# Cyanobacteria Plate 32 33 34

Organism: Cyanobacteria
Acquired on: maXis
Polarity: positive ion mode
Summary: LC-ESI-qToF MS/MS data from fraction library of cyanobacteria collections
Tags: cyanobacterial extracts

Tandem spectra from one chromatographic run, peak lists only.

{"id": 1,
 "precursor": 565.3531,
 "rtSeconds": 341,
 "mzs": [563.306, 557.848, 556.846, 507.784, 504.805, 225.126, 188.053, 133.083, 106.074, 105.070],
 "intensities": [8, 8, 10, 14, 8, 11, 12, 8, 8, 100]}

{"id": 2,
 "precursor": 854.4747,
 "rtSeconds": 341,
 "mzs": [854.474, 851.522, 850.518, 419.222, 287.147, 225.128, 215.089, 199.098, 183.100, 147.082],
 "intensities": [100, 2, 3, 3, 2, 2, 2, 2, 2, 2]}

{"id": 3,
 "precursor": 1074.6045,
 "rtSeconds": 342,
 "mzs": [1074.605, 1071.653, 1070.653, 1069.648, 374.227, 225.128, 209.120, 177.112, 133.085, 106.072],
 "intensities": [100, 7, 17, 12, 6, 12, 6, 6, 6, 6]}

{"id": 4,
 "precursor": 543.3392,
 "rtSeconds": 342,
 "mzs": [543.338, 540.341, 486.277, 485.274, 482.798, 147.083, 121.065, 106.073, 105.070, 103.056],
 "intensities": [8, 9, 8, 24, 9, 9, 8, 11, 100, 10]}

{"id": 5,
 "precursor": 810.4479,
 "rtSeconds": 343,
 "mzs": [810.448, 807.494, 806.491, 479.250, 463.250, 313.271, 287.144, 199.094, 184.104, 105.069],
 "intensities": [100, 3, 4, 2, 2, 2, 2, 2, 2, 2]}

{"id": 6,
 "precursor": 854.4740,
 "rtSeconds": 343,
 "mzs": [854.475, 852.517, 852.445, 851.509, 850.522, 846.329, 511.360, 230.111, 225.122, 180.101],
 "intensities": [100, 7, 5, 5, 7, 3, 3, 5, 5, 6]}

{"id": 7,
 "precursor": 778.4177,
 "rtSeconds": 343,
 "mzs": [778.418, 687.393, 581.313, 568.300, 567.296, 550.348, 549.285, 536.273, 535.270, 506.248],
 "intensities": [100, 3, 5, 5, 15, 3, 6, 3, 4, 3]}

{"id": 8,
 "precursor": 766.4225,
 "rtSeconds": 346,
 "mzs": [766.422, 762.473, 435.212, 419.227, 313.274, 262.103, 244.124, 243.119, 185.082, 169.086],
 "intensities": [100, 4, 3, 4, 3, 3, 3, 3, 3, 3]}

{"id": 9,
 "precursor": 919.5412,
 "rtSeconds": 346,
 "mzs": [919.543, 815.473, 373.215, 269.154, 225.127, 177.111, 147.080, 133.085, 121.064, 105.070],
 "intensities": [100, 12, 17, 13, 61, 38, 11, 32, 12, 53]}

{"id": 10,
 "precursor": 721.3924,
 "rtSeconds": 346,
 "mzs": [721.392, 718.441, 717.441, 700.409, 391.192, 375.199, 246.107, 243.120, 199.093, 171.064],
 "intensities": [100, 3, 5, 3, 2, 2, 2, 3, 4, 2]}

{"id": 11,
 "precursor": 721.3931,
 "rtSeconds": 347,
 "mzs": [721.393, 718.445, 717.441, 700.415, 375.200, 287.146, 199.094, 171.064, 155.067, 105.070],
 "intensities": [100, 2, 3, 2, 3, 4, 3, 2, 3, 2]}

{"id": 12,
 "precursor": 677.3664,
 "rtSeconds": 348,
 "mzs": [677.366, 539.294, 437.325, 331.168, 313.277, 259.124, 243.121, 199.094, 171.062, 156.079],
 "intensities": [100, 4, 3, 4, 4, 2, 2, 6, 3, 2]}

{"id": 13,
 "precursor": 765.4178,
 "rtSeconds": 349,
 "mzs": [765.419, 762.471, 761.462, 435.212, 331.176, 313.275, 181.122, 147.079, 127.036, 105.070],
 "intensities": [100, 4, 7, 3, 3, 3, 3, 3, 5, 3]}

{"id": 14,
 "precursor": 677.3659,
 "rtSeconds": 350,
 "mzs": [677.366, 674.419, 539.280, 437.323, 313.272, 232.092, 199.093, 171.063, 155.067, 127.036],
 "intensities": [100, 4, 3, 5, 2, 2, 6, 3, 6, 3]}

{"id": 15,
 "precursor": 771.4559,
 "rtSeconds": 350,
 "mzs": [771.456, 768.429, 767.426, 739.429, 738.425, 292.190, 205.079, 188.052, 186.148, 154.122],
 "intensities": [93, 43, 55, 38, 67, 28, 40, 54, 44, 100]}

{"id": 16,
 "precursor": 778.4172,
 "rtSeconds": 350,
 "mzs": [778.416, 762.417, 581.307, 568.292, 567.293, 549.286, 535.272, 459.227, 313.269, 188.047],
 "intensities": [100, 7, 7, 7, 6, 6, 10, 6, 7, 9]}

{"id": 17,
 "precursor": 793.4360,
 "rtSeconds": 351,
 "mzs": [793.436, 790.466, 582.320, 581.310, 549.298, 314.273, 313.274, 177.111, 134.089, 105.070],
 "intensities": [100, 17, 19, 22, 18, 16, 40, 23, 19, 33]}

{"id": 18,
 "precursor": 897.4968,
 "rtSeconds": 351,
 "mzs": [897.496, 894.543, 893.546, 459.236, 400.216, 399.216, 339.196, 311.196, 225.128, 105.069],
 "intensities": [100, 10, 23, 17, 6, 15, 6, 4, 5, 5]}

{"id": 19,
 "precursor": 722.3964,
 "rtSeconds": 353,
 "mzs": [722.395, 720.436, 719.280, 391.193, 375.196, 287.145, 199.095, 171.061, 155.068, 147.082],
 "intensities": [100, 4, 3, 3, 6, 8, 4, 7, 3, 3]}

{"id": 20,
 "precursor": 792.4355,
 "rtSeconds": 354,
 "mzs": [792.435, 583.325, 582.315, 581.314, 550.288, 549.289, 314.277, 313.274, 226.131, 133.086],
 "intensities": [100, 1, 4, 9, 1, 4, 1, 6, 1, 1]}

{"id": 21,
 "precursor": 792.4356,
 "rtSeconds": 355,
 "mzs": [792.437, 583.316, 582.318, 581.315, 550.292, 549.287, 532.337, 492.211, 466.182, 313.274],
 "intensities": [100, 1, 3, 8, 2, 5, 1, 1, 1, 2]}

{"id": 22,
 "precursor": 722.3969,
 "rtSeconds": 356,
 "mzs": [722.397, 718.442, 375.194, 331.168, 287.149, 259.114, 215.089, 199.093, 172.064, 171.062],
 "intensities": [100, 2, 2, 2, 2, 2, 1, 3, 1, 3]}

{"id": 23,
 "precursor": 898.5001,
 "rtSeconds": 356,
 "mzs": [898.500, 894.550, 461.244, 460.240, 459.236, 400.218, 399.213, 340.196, 339.193, 311.197],
 "intensities": [87, 8, 12, 33, 100, 18, 65, 20, 42, 20]}

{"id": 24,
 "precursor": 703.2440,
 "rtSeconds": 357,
 "mzs": [703.245, 699.403, 643.218, 616.235, 571.236, 544.213, 537.246, 529.188, 133.085, 105.068],
 "intensities": [100, 5, 7, 18, 7, 6, 10, 6, 5, 9]}

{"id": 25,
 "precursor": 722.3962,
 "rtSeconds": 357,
 "mzs": [722.397, 719.457, 718.443, 385.178, 375.197, 271.149, 199.096, 186.085, 156.070, 127.035],
 "intensities": [100, 3, 5, 3, 3, 3, 4, 3, 3, 3]}

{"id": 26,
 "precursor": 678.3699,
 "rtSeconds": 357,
 "mzs": [678.369, 658.403, 539.286, 437.329, 313.273, 303.142, 243.120, 171.061, 155.067, 111.042],
 "intensities": [100, 2, 2, 2, 3, 2, 4, 2, 8, 2]}

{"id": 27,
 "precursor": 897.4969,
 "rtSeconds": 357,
 "mzs": [897.497, 894.548, 893.546, 460.236, 459.234, 400.218, 399.215, 339.194, 225.127, 105.069],
 "intensities": [100, 10, 26, 9, 32, 9, 32, 11, 6, 8]}

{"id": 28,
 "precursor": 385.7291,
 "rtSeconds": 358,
 "mzs": [370.718, 370.220, 369.717, 280.170, 205.079, 189.056, 188.053, 184.131, 154.123, 138.091],
 "intensities": [16, 43, 100, 13, 14, 15, 98, 9, 18, 8]}

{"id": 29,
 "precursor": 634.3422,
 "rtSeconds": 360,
 "mzs": [634.342, 303.141, 243.120, 215.088, 199.094, 188.052, 171.062, 156.073, 138.096, 127.037],
 "intensities": [100, 9, 6, 10, 7, 5, 6, 5, 4, 8]}

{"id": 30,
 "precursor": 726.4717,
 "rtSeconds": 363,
 "mzs": [726.472, 723.395, 722.394, 649.447, 648.442, 630.426, 424.260, 407.236, 276.231, 201.069],
 "intensities": [100, 19, 22, 15, 24, 17, 25, 39, 28, 24]}
